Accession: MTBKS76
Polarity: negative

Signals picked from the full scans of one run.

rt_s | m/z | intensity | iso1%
1980 | 365.525 | 6.0e3 | 53
1980 | 1140.585 | 5.5e3 | 43
1980 | 1130.480 | 4.8e3 | -
1980 | 1132.480 | 4.3e3 | -
1980 | 582.277 | 3.8e3 | -
1980 | 1196.486 | 3.3e3 | -
1980 | 1113.550 | 2.7e3 | -
1980 | 1180.516 | 2.3e3 | -
1980 | 1158.481 | 1.8e3 | -
1980 | 222.765 | 1.7e3 | -
1980 | 572.851 | 1.5e3 | 51
1982 | 1232.536 | 7.3e3 | 65
1982 | 180.973 | 1.6e3 | -
1982 | 1096.634 | 1.3e3 | -
1982 | 867.299 | 1.2e3 | -
1984 | 1261.613 | 5.2e3 | 39
1984 | 162.954 | 3.8e3 | -
1984 | 723.290 | 2.8e3 | -
1984 | 465.271 | 2.3e3 | -
1984 | 1215.611 | 2.1e3 | -
1986 | 1214.684 | 2.8e3 | -
1986 | 316.948 | 1.7e3 | -
1986 | 1319.660 | 1.6e3 | -
1986 | 1365.984 | 1.4e3 | -
1988 | 1282.509 | 1.4e4 | 66
1988 | 1106.542 | 1.4e4 | 55
1988 | 1188.469 | 1.1e4 | 48
1988 | 1186.470 | 9.0e3 | 74
1988 | 1210.509 | 8.6e3 | 71
1988 | 1252.477 | 7.8e3 | 44
1988 | 1214.470 | 6.5e3 | 65
1988 | 610.274 | 6.4e3 | -
1988 | 1236.511 | 5.4e3 | 69
1988 | 160.957 | 4.7e3 | -
1988 | 1394.503 | 4.0e3 | -
1988 | 1260.473 | 4.0e3 | -
1988 | 1169.538 | 3.6e3 | 59
1988 | 1396.503 | 3.5e3 | -
1988 | 1350.501 | 2.8e3 | -
1988 | 1153.674 | 1.9e3 | -
1990 | 1196.576 | 9.4e3 | 66
1990 | 1204.520 | 4.6e3 | 61
1990 | 865.302 | 3.4e3 | -
1990 | 1194.564 | 2.5e3 | 73
1990 | 278.918 | 1.9e3 | -
1990 | 1152.678 | 1.4e3 | -
1990 | 268.962 | 1.4e3 | -
1990 | 409.891 | 1.2e3 | -
1992 | 222.956 | 3.8e3 | -
1992 | 1275.593 | 2.7e3 | -
1992 | 660.294 | 2.3e3 | -
1992 | 1265.986 | 2.2e3 | -
1992 | 1206.469 | 1.9e3 | -
1992 | 1321.659 | 1.7e3 | -
1994 | 457.172 | 3.3e3 | -
1994 | 377.182 | 1.4e3 | -
1994 | 548.215 | 1.3e3 | -
1996 | 965.298 | 1.5e4 | 45
1996 | 413.182 | 1.0e4 | 23
1996 | 501.235 | 3.5e3 | -
1996 | 525.160 | 3.0e3 | -
1996 | 636.268 | 1.7e3 | -
1999 | 1211.576 | 9.2e3 | 69
1999 | 693.280 | 1.4e3 | -
1999 | 677.143 | 1.3e3 | -
1999 | 795.312 | 1.3e3 | -
2004 | 1343.617 | 6.6e3 | 76
2004 | 1457.611 | 3.7e3 | 68
2004 | 631.263 | 3.2e3 | 24
2004 | 1379.592 | 1.6e3 | -
2004 | 380.129 | 1.4e3 | -
2004 | 670.251 | 1.3e3 | -
2006 | 717.310 | 1.2e4 | 73
2006 | 705.336 | 4.1e3 | -
2006 | 751.303 | 1.9e3 | -
2006 | 716.257 | 1.7e3 | 32
2009 | 1222.553 | 7.0e3 | 59
2009 | 1144.535 | 2.4e3 | -
2009 | 577.284 | 2.3e3 | -
2009 | 1031.234 | 1.6e3 | -
2009 | 477.198 | 1.4e3 | -
2014 | 753.301 | 4.4e3 | 40
2014 | 881.371 | 2.4e3 | -
2017 | 534.236 | 2.1e3 | -
2017 | 1035.471 | 1.4e3 | -
2019 | 1122.541 | 2.1e3 | -
2019 | 444.091 | 1.4e3 | -
2022 | 563.215 | 5.1e3 | 23
2022 | 774.308 | 3.1e3 | 73
2022 | 675.193 | 2.5e3 | 28
2022 | 1094.549 | 2.2e3 | 49
2022 | 463.256 | 1.5e3 | -
2027 | 985.448 | 1.4e4 | 51
2027 | 1169.443 | 8.4e3 | 53
2027 | 316.494 | 8.0e3 | 42
2027 | 1079.430 | 6.4e3 | 63
2027 | 1085.447 | 4.9e3 | 51
2027 | 949.972 | 3.1e3 | -
2027 | 1007.431 | 2.9e3 | -
2027 | 1029.399 | 1.9e3 | -
